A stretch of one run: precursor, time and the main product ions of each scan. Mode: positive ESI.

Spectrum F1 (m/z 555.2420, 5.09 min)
+++, >25%: 555.2409
++, 5-25%: 105.0310,105.0710,129.0743,131.0830,141.0705,149.0613,173.1316,188.1571,194.1354,219.0276,233.1478,245.0659,248.1537,261.1072,275.0732,293.2103,305.1784,307.1857,323.1307,495.2223,496.2332

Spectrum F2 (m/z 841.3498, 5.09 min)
+++, >25%: 841.3437
++, 5-25%: 105.0688,117.0680,135.1155,145.0631,155.0843,161.0982,167.0829,169.0991,193.1035,204.1052,221.1299,245.0752,294.6772,339.1953,397.2082,481.2177,601.2498,602.2651,721.2933,781.3204,839.3826

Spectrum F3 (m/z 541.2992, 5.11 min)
+++, >25%: 541.2961
++, 5-25%: 125.0562,125.0918,137.0614,245.1484,257.1057,405.2966,427.2764,455.6576,473.3593,487.3404,498.4805,507.4977,525.3744,539.3080
+, <5%: 163.0751,173.0909,178.9964,303.1446,327.2357,353.1568,369.1760

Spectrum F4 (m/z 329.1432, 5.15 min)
+++, >25%: 149.0576,191.1774,329.1391
++, 5-25%: 95.0870,105.0315,109.0989,129.0551,135.1135,149.1324,153.1263,195.1368,201.1109,209.1875,257.0701,265.1179,268.2608,275.0786,279.2324,297.2397,327.0755
+, <5%: 162.1371,293.1147

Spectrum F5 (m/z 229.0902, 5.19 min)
+++, >25%: 229.0889
++, 5-25%: 129.0231,159.0295,185.0119,203.0202,220.0867
+, <5%: 101.0575,106.0352,107.0440,111.0431,115.0552,120.9957,134.0984,150.0233,166.9980,170.0307,172.9911,193.0625,204.0542,215.0672,221.0379,227.1640

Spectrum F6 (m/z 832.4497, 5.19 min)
+++, >25%: 119.0846,135.0795,201.1127,401.2124,415.2114,417.1853,418.2416,423.1976,432.2352
++, 5-25%: 117.0698,257.0694,273.1626,402.2131,416.2108,418.1887,419.2498,425.2041,427.1899,428.1937,433.2362,437.1937,439.1644

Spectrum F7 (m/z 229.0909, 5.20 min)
+++, >25%: 123.0087,229.0891
++, 5-25%: 124.0489,131.0197,141.0250,149.0565,152.0218,153.1195,156.9914,167.9887,187.9608,195.1367,199.1116,203.0182,206.0727,207.0900,209.0668,209.9782,210.1540,220.0792,227.1189,227.1645

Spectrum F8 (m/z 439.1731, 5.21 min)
+++, >25%: 439.1740
++, 5-25%: 97.9904,127.0742,157.0910,179.1427,193.1256,195.1089,224.1534,233.1570,244.0955,250.1622,257.0738,267.1514,279.1174,298.1893,317.1758,331.2003,353.1905,358.2451,436.2410,437.1863,437.2480

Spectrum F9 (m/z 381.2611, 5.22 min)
+++, >25%: 381.2587
++, 5-25%: 105.0338,178.0900,378.1964,379.1033,379.1974
+, <5%: 106.0374,130.0724,142.0001,154.9975,167.1056,177.0920,179.1002,183.0785,183.1054,204.1195,226.0805,235.0857,259.0540,289.1812,321.1931,361.0844

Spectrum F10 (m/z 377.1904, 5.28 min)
+++, >25%: 177.0901,377.1950
++, 5-25%: 105.0328,135.1155,153.1265,157.1223,178.0923,191.1778,255.1601
+, <5%: 95.0826,107.0846,117.0685,121.0979,129.0503,137.1305,143.0373,201.1102,201.1479,213.1115,226.0835,273.1710,357.2264

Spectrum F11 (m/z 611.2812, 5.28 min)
+++, >25%: 414.1796,414.6796
++, 5-25%: 105.0297,123.0439,177.0904,226.0823,257.0698,273.1732,275.0780,343.0841,361.0957,363.1034,379.1032,415.1829,415.6884,416.1818,433.1484,593.3357
+, <5%: 380.1152,451.1662,595.3618,609.2773

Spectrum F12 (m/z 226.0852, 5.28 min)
+++, >25%: 209.1534,226.0844
++, 5-25%: 105.0312,120.9945,127.0087,128.0172,141.0201,141.0847,147.0327,149.0603,167.0008,181.1602,183.8838,187.0135,194.1022,203.0228,207.1743,211.1140,221.0452,224.0137,224.1000,224.1982

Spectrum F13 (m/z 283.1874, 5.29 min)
+++, >25%: 283.1862
++, 5-25%: 109.1003
+, <5%: 123.0390,123.1174,135.1226,139.0686,141.0730,145.0967,157.1011,165.0896,167.0676,195.0772,197.1527,205.1491,224.1030,225.1817,230.0950,231.2092,236.0470,243.0971,265.1452,269.1635

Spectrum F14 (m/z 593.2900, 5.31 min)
+++, >25%: 311.1244,575.2766,576.2884,593.2893
++, 5-25%: 115.0526,145.0623,187.1125,194.0701,197.0927,211.0722,223.0740,225.0859,227.0658,239.0680,247.1132,263.1383,279.1338,283.1854,329.1189,337.1052,577.2852,591.3370

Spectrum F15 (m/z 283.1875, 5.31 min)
+++, >25%: 283.1865
+, <5%: 115.0744,121.1029,157.0488,159.0258,161.0984,164.1152,177.0071,177.0997,177.1632,191.0619,195.1702,207.0958,211.1149,222.1489,223.1278,245.1563,252.2673,263.1919,264.2677,281.2032,281.2407

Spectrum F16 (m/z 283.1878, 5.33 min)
+++, >25%: 283.1870
++, 5-25%: 105.0324
+, <5%: 105.0690,108.0510,119.0820,120.9945,123.0391,125.1274,127.0742,128.0600,131.0243,149.1213,152.1126,169.0160,195.0896,211.0601,232.1473,247.1402,247.1683,250.0963,252.2736,281.1384

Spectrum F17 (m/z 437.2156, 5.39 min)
+++, >25%: 437.2142
+, <5%: 107.0860,135.1190,149.0568,168.9153,177.0898,207.1846,221.1189,237.1848,251.0437,279.1409,289.0834,315.1647,324.1755,334.0957,359.1266,371.0813,382.4459,399.0746,406.3544,417.2325,434.1801

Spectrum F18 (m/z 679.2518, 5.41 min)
+++, >25%: 337.1017,365.1342,366.1373
++, 5-25%: 338.1093,367.1347
+, <5%: 365.2291,677.4441

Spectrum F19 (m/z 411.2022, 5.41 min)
+++, >25%: 105.0319,177.0889,178.0926,193.0833,273.1689
++, 5-25%: 80.8977,101.0568,121.0275,129.0536,139.0401,189.0392,201.1103,223.1665,233.0327,274.1710,318.1258,321.1270,337.2486,376.1191,377.1815,393.1886,409.2508

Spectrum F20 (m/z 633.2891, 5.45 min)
+++, >25%: 289.1372,337.1036,365.1333,366.1372,633.2833
++, 5-25%: 105.0324,119.0950,123.0815,149.0557,241.1664,258.2899,281.2517,290.1419,291.1456,297.2427,338.1066,363.1351,445.6680,530.3080,599.3368,631.2639,631.3685

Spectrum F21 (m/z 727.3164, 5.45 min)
+++, >25%: 727.3123
++, 5-25%: 95.0511,119.0851,121.0645,131.0862,133.1011,143.0848,145.0656,170.1059,197.1294,225.1637,285.1830,337.1005,367.1915,427.2018,474.9515,478.2110,547.2531,647.3208,667.2860,678.7684,725.4100

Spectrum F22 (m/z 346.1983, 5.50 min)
+++, >25%: 201.1105,228.1345,237.1387,273.1683
++, 5-25%: 101.0592,105.0315,111.0430,128.0817,129.0524,163.0732,164.0781,183.0986,192.1063,202.1115,219.1191,255.1573,274.1693,275.1758
+, <5%: 106.0363,165.0854,328.2632

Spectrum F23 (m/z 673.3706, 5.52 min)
+++, >25%: 111.0427,273.1673,673.3764
++, 5-25%: 119.0828,129.0505,163.0742,165.0896,183.1015,201.1120,255.1579,335.2197,365.1756,365.6891,397.1426,401.2107,601.3186
+, <5%: 91.0543,241.9635,323.2345,353.2130,394.1829,635.3869

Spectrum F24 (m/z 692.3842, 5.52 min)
+++, >25%: 111.0427,201.1113,273.1678,401.2156,473.2742,601.3208,602.3211,673.3788,674.3796
++, 5-25%: 101.0586,102.0625,129.0530,274.1729,275.1662,291.1746,402.2188,403.2259,404.2207,474.2764,475.2825,603.3271,675.3932

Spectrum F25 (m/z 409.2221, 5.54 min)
+++, >25%: 177.0894,191.1053,192.1085
++, 5-25%: 105.0333,111.0434,119.0482,147.0637,178.0908,201.1129,215.1218,217.0848,273.1684,391.2089
+, <5%: 129.0552,161.0958,216.1245,231.1397,257.1186,270.1332,287.1822,326.1795,374.2436

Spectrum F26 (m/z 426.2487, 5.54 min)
+++, >25%: 119.0473,177.0889,191.1060
++, 5-25%: 101.0581,105.0304,120.0537,123.0428,136.9227,178.0914,192.1094,201.1102,273.1674,287.1820,341.1293,364.1448,391.2130
+, <5%: 154.9341,209.1121,215.1268,227.0681,228.0909,423.2074

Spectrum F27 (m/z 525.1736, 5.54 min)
+++, >25%: 525.1713
++, 5-25%: 123.0413,149.0533,183.0786,185.0720,209.1552,213.1100,227.0562,246.9058,267.1385,289.0562,293.1028,365.1420,377.1991,403.2422,427.2234,447.2769,448.7456,507.3506,509.2277,510.4981,523.2839

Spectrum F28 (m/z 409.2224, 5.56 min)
+++, >25%: 105.0313,119.0472,177.0884,191.1058
++, 5-25%: 112.0848,173.0512,178.0930,183.1001,192.1075,201.1102,202.1135,217.0775,223.0951,226.0417,228.0398,237.1509,251.0464,256.1249,273.1681,287.1837,351.1982,407.2375

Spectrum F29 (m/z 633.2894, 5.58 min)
+++, >25%: 337.1010,633.2866
++, 5-25%: 93.0668,147.0478,153.0630,157.1010,187.1141,272.2317,317.2715,331.1859,338.1078,343.1252,353.2055,365.1395,380.2055,427.3259,443.2642,460.2613,569.2120,622.3118,631.2663,631.3316

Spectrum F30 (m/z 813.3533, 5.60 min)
+++, >25%: 813.3486
++, 5-25%: 105.0698,107.0859,117.0670,143.0868,155.0828,169.1012,223.1386,251.1797,303.1571,311.2033,393.2085,453.2271,513.2416,561.1486,573.5366,616.3053,693.2913,735.3317,753.3392,754.3431,811.3517

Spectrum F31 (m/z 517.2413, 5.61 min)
+++, >25%: 163.0744,517.2393
++, 5-25%: 105.0321,117.0900,147.0767,159.0758,159.1134,191.1063,221.1183,226.0983,261.1077,277.2206,321.1082,323.1360,340.1806,347.6748,401.0729,413.6564,444.8327,446.1378,515.2031,515.2791

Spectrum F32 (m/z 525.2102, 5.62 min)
+++, >25%: 525.2084
++, 5-25%: 105.0326,171.1159,261.1133,288.1339,333.1953,377.1949,392.2115,507.3705
+, <5%: 111.0787,144.0925,153.0900,209.1463,241.1106,253.1742,265.1501,267.1598,269.1731,312.1537,327.0775,375.1785,429.2884

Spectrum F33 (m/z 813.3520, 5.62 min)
+++, >25%: 813.3495
++, 5-25%: 91.0549,107.0509,109.0638,117.0706,131.0842,151.0502,167.0803,171.1194,181.1030,195.1144,201.1158,256.1565,273.1804,311.2039,381.0742,469.2661,501.2886,527.1987,573.2620,633.2806,811.3329

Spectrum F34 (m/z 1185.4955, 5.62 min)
+++, >25%: 1185.4915
++, 5-25%: 91.0543,181.1012,229.0968,251.1369,265.1550,383.2227,503.2676,646.2871,706.3166,765.3344,825.3761,885.3679,885.4137,886.3860,945.4103,946.4173,1005.4176,1006.4431,1065.4546,1066.4456,1181.5575

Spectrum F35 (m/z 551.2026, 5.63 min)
+++, >25%: 551.2000
++, 5-25%: 105.0314,109.1033,110.0627,129.0900,130.0921,135.0416,249.1381,263.1467,273.1720,274.1703,321.1040,330.2036,365.2267,402.2159,403.2184,471.2165,526.9798,537.9949,547.3736,549.3021,549.3531

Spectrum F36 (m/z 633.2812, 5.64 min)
+++, >25%: 337.1035,633.2828
++, 5-25%: 95.0470,99.0422,113.0593,199.1564,203.1152,223.1425,227.1249,253.1426,297.1877,298.1824,319.2576,338.1093,365.1363,444.7574,474.1831,534.2983,577.2993,581.3572,595.3391,631.3696

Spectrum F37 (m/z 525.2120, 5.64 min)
+++, >25%: 525.2089
++, 5-25%: 122.1035,135.0786,157.1259,158.0869,166.0796,170.1213,175.1629,177.0869,239.1635,266.1287,279.2436,355.2185,365.1455,377.1932,407.1800,467.3129,487.1386,493.2990,507.3340,522.3400,523.3197

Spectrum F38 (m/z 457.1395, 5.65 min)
+++, >25%: 177.0890,457.1370
++, 5-25%: 91.0582,105.0333,106.0372,110.0711,178.0943,225.1160,436.3033
+, <5%: 101.0567,155.1064,218.0812,222.0806,252.0841,255.1267,263.1662,267.1839,306.0197,349.3526,420.2862,438.2960,455.4711

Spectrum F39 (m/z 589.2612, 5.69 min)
+++, >25%: 589.2614
++, 5-25%: 101.0558,105.0336,155.0700,177.0882,222.1103,247.1745,279.1324,289.1711,295.2443,298.1792,341.1812,351.1200,383.1732,410.3235,521.7946,572.3819,573.2720,575.2766,586.3220,587.2747,587.3240

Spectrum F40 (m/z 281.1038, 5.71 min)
+++, >25%: 281.1027
++, 5-25%: 105.0327,159.0318,167.0017,177.0903,185.0110,203.0208,226.0847,257.0686,275.0773
+, <5%: 106.0370,140.0100,141.0210,147.0313,151.0039,153.0299,178.0924,186.0134,221.0314,229.0940,239.0580,279.2303

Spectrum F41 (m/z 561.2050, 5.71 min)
+++, >25%: 561.2035
++, 5-25%: 105.0307,203.0186,273.1678,274.1678,345.2260,401.2163,417.2074,445.2440,545.3392,546.3302
+, <5%: 155.0740,160.9846,177.0944,201.1073,203.1181,217.1063,257.0707,275.0764,295.1999,301.1518,446.2621

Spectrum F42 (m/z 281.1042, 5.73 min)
+++, >25%: 105.0344,281.1031
++, 5-25%: 129.0233,141.0186,153.0297,159.0275,166.9982,179.0009,185.0082,203.0234,226.0828,229.0900,257.0693,275.0768,279.2335
+, <5%: 105.0690,129.0564,160.9865,186.0117,220.0706,231.1023,245.0412

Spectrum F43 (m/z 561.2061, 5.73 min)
+++, >25%: 561.2051
++, 5-25%: 105.0326,141.0257,160.9920,167.0018,178.9965,183.1028,185.0126,207.0786,225.1488,239.0561,257.0692,261.1101,273.1699,274.1739,333.2188,337.1043,379.0995,401.2156,417.2000,504.2598,546.3325

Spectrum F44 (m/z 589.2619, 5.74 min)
+++, >25%: 589.2612
++, 5-25%: 105.0323,587.2783,587.3510
+, <5%: 123.0854,125.0930,129.0594,155.0720,165.0947,184.0510,216.0076,245.1314,255.1713,258.1813,279.1396,280.2613,294.1112,312.0253,320.1241,437.6833,480.1825,575.2748

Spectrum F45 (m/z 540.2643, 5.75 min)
+++, >25%: 105.0329,177.0885,199.0951,201.1113,377.1962
++, 5-25%: 111.0426,123.0436,178.0926,202.1171,239.1637,282.9303,329.1681,378.1972,399.2030,400.2162,401.2175,498.4834,505.2442,505.3635,507.4983,524.2528,538.2783

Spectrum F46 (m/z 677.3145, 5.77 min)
+++, >25%: 337.1017,365.1346,366.1334,677.3177
++, 5-25%: 111.0872,155.1311,205.1177,244.1518,277.1976,287.1595,333.2006,338.1020,344.1547,358.2414,384.2050,396.0047,410.9962,423.1891,462.1741,489.8015,674.4095,675.4131

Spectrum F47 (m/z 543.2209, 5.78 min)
+++, >25%: 543.2187
++, 5-25%: 105.0325,177.0873,201.1094,261.1066,349.0559
+, <5%: 131.0811,133.1033,178.0935,207.0985,227.1376,331.1872,388.1470,397.6562,498.4918,507.3646,524.3315,525.3289,525.3699,540.2018,541.2752,541.3101

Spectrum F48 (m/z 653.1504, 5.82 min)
+++, >25%: 327.0769,337.1038
++, 5-25%: 143.0913,152.0593,153.0665,215.0233,227.0839,228.0905,233.0389,251.0470,293.1862,327.1893,328.0808,328.1631,329.0827,338.1086,339.1120,365.1320,417.1782,488.2076,559.2799,560.2877

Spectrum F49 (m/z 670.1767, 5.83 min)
+++, >25%: 327.0770
++, 5-25%: 215.0248,233.0337,251.0459,328.0794,349.0587
+, <5%: 153.0677,154.0767

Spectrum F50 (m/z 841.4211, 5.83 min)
+++, >25%: 841.4207
+, <5%: 111.0414,129.0548,201.1098,203.1136,205.0865,273.1730,274.1707,401.2164,423.1977,441.2080,495.2542,496.2547,569.2551,602.3314,623.2982,624.3091,641.3179,642.3122,695.3599,837.4627,838.4731

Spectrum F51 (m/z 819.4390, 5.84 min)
+++, >25%: 201.1105,273.1690,401.2168,601.3192,801.4270,802.4278
++, 5-25%: 111.0442,165.0916,183.0934,202.1144,274.1747,402.2218,473.2771,474.2733,491.2749,602.3267,673.3748,675.3837,729.3655,730.3753,803.4390,819.4354

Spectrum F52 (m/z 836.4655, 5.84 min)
+++, >25%: 111.0440,201.1118,273.1709,401.2147,801.4271,836.4642
++, 5-25%: 101.0582,129.0511,202.1186,255.1617,402.2171,419.2251,441.2097,473.2792,475.2635,495.2516,530.2687,601.3199,602.3224,641.3148,802.4312,819.4319

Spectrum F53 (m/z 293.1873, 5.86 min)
+++, >25%: 153.0301
++, 5-25%: 98.9824,154.0361,155.0308,201.1119,275.1089
+, <5%: 111.0435,177.0954,215.1114,245.1874

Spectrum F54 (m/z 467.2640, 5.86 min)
+++, >25%: 105.0332,177.0898,201.1102,273.1681,377.1965
++, 5-25%: 104.8674,109.0971,135.0787,168.9927,178.0917,231.1306,274.1698,294.2066,309.2033,315.1786,318.1682,320.1366,334.0940,335.0323,336.2342,345.2259,401.2325

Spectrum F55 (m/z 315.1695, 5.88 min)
+++, >25%: 149.0582,315.1687
++, 5-25%: 105.0329,150.0623,167.0687,175.0112,177.0906,183.1350,193.0243,261.2173,279.2311,313.1597,313.2400
+, <5%: 105.0710,119.0863,139.0738,151.0656,151.1456,168.0713,176.0169,193.1189,197.0076

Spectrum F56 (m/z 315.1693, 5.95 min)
+++, >25%: 105.0323,149.0586,315.1684
++, 5-25%: 150.0614,175.0108,177.0884
+, <5%: 106.0352,113.0297,117.0556,120.9944,131.0847,153.9966,156.0338,167.0650,175.1537,176.0124,178.0901,200.0610,247.1182,262.2574,277.2340,313.1651

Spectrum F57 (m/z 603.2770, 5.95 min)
+++, >25%: 603.2753
++, 5-25%: 153.0289,293.1861,315.1653,365.1343,587.2997
+, <5%: 98.9832,105.0336,111.0431,177.0893,205.1521,259.1479,261.1089,262.1106,294.1874,295.1844,309.1315,363.1781,364.1775,366.1377,403.2340,585.3655

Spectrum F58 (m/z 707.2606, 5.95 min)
+++, >25%: 365.1341,366.1364
++, 5-25%: 105.0291,133.0850,135.1225,183.0758,187.1114,195.1062,243.1029,315.1694,367.1419,417.1851,418.1978,433.7738,446.6757,473.2586,653.4230,683.8797,704.4047
+, <5%: 111.0432,136.1158,168.1099

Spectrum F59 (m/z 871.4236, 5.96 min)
+++, >25%: 853.4093,854.4083
++, 5-25%: 123.0448,149.0569,205.0579,219.0777,221.0935,223.0755,224.0880,234.0626,239.0714,363.1273,411.2461,424.1917,577.2183,689.3271,703.3401,704.3410,835.3989,836.3960,855.4136,871.4199

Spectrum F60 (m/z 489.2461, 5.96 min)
+++, >25%: 489.2448
++, 5-25%: 473.2708
+, <5%: 111.0423,129.0541,173.0930,177.1155,183.0866,184.0725,295.1837,315.1679,315.2103,318.1113,354.0916,357.7373,401.2143,459.1998,463.6798,474.2766,483.2630,487.1792,487.2225,487.3432

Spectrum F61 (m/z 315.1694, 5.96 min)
+++, >25%: 149.0585,315.1678
++, 5-25%: 105.0331,150.0617,175.0114,177.0873,313.1570
+, <5%: 106.0368,178.0905,313.2189

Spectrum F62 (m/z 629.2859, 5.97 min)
+++, >25%: 337.1030,338.1072
++, 5-25%: 177.1100,621.3875,627.4276
+, <5%: 611.4085

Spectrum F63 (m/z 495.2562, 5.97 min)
+++, >25%: 495.2543
++, 5-25%: 151.0746,173.1527,177.0875,180.0823,198.1337,201.1124,227.1669,245.1313,257.1758,265.0780,273.1713,337.1972,375.6948,416.2039,457.3168,463.3146,473.1893,473.6868,477.3198,479.3395,492.2610

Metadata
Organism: Homo sapiens
Mass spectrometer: maXis
Preparation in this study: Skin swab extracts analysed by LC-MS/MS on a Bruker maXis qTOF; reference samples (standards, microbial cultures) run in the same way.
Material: skin swab
Title: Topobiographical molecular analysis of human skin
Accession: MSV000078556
